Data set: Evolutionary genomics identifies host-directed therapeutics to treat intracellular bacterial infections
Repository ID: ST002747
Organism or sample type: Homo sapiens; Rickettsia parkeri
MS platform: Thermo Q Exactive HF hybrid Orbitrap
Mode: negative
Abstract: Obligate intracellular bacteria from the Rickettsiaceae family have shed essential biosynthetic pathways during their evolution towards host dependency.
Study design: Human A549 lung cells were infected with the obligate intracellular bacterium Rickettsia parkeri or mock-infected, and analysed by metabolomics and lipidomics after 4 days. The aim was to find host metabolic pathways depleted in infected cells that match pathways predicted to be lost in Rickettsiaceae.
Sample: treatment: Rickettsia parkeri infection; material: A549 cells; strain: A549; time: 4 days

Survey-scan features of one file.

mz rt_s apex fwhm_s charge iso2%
228.9789 1 7.6e5 2 - -
232.9751 2 9.5e5 7 - -
259.8160 22 1.2e6 1 - -
494.1057 22 9.1e5 1 - -
492.1089 22 8.4e5 1 - -
221.8419 22 5.4e5 1 - -
344.8849 22 3.7e5 1 - -
496.1028 22 2.7e5 1 - -
273.8272 23 1.8e6 2 - -
277.8211 23 5.2e5 1 - -
384.9351 23 2.5e5 2 - -
226.9779 24 4.8e5 2 - -
344.0939 24 2.0e5 2 - -
227.0919 24 7.8e5 3 - -
294.9515 24 3.9e5 2 - -
282.9479 24 3.3e5 2 - -
339.1996 25 1.5e6 3 - -
311.1686 25 1.5e6 3 - -
265.1478 25 1.3e6 3 - -
236.0958 25 1.2e6 2 - -
685.9985 25 1.2e6 1 - -
255.1600 25 9.7e5 2 - -
280.9522 25 8.5e5 2 - -
239.1284 25 5.5e5 4 - -
297.1528 25 4.9e5 3 - -
252.0730 25 4.8e5 2 - -
248.0798 25 3.7e5 2 - -
447.1343 25 3.2e5 2 - -
337.2053 25 2.6e5 2 - -
221.0814 25 2.5e5 2 - -
665.3561 25 2.2e5 2 - -
241.2170 25 2.7e5 4 - -
417.3221 26 4.3e5 3 - -
754.9947 26 2.0e6 1 - -
442.0009 26 1.9e6 2 - -
658.9763 26 1.8e6 1 - -
388.9841 26 1.4e6 1 - -
470.9872 26 1.4e6 2 - -
262.9759 26 1.3e6 1 - -
538.9754 26 9.9e5 1 - -
740.9804 26 9.5e5 2 - -
456.9714 26 7.9e5 2 - -
822.9833 26 6.9e5 2 - -
374.9688 26 6.7e5 2 - -
524.9588 26 5.0e5 2 - -
299.1496 26 4.0e5 6 - -
688.9666 26 5.1e5 2 - -
301.7901 27 5.1e5 5 - -
324.1790 27 2.2e5 2 - -
257.1029 27 2.2e5 4 - -
488.1683 28 3.8e5 2 - -
438.1701 28 3.8e5 3 - -
373.1497 28 2.7e5 4 - -
327.1448 28 5.9e5 6 - -
374.1754 28 4.5e5 3 - -
283.1549 28 4.0e5 6 - -
273.9671 28 3.5e5 3 - -
239.0670 28 2.7e5 3 - -
343.1395 28 2.6e5 3 - -
498.1916 28 2.4e5 3 - -
359.1712 28 2.1e5 5 - -
255.1599 28 2.1e5 5 - -
477.2342 28 2.0e5 3 - -
221.1178 28 4.9e5 4 - -
239.0920 28 4.0e5 4 - -
315.1448 28 2.9e5 5 - -
375.1659 28 2.9e5 3 - -
484.1758 28 2.7e5 2 - -
433.2076 28 2.6e5 5 - -
335.1104 29 5.2e5 2 - -
351.2175 29 5.0e5 4 1 -
375.2024 29 2.7e5 3 - -
300.1928 29 2.4e5 2 - -
461.2028 29 2.1e5 2 - -
408.1598 29 2.0e5 3 - -
371.1710 29 1.9e5 4 - -
388.1910 29 3.6e5 2 - -
447.2236 29 2.6e5 5 - -
253.1444 29 2.6e5 4 - -
437.2390 29 2.5e5 3 - -
344.2187 29 2.0e5 2 - -
273.1343 29 1.9e5 3 - -
373.1865 30 2.7e5 5 - -
431.2284 30 2.4e5 5 - -
417.2130 30 2.1e5 4 - -
314.2084 30 2.9e5 2 - -
353.2332 30 2.7e5 4 - -
309.1707 31 1.8e6 3 1 -
447.1341 31 3.2e5 2 - -
270.2076 31 3.6e5 2 - -
236.1050 32 1.0e6 2 1 -
221.1542 32 6.3e5 3 1 -
277.1444 32 2.8e5 2 1 -
375.1790 32 2.5e5 2 - -
297.9588 32 3.5e5 2 - -
269.1759 32 2.1e5 3 - -
494.2244 32 1.9e5 3 - -
311.1863 33 1.1e6 2 1 -
229.1805 33 4.0e5 3 1 -
227.1648 33 3.8e5 6 - -
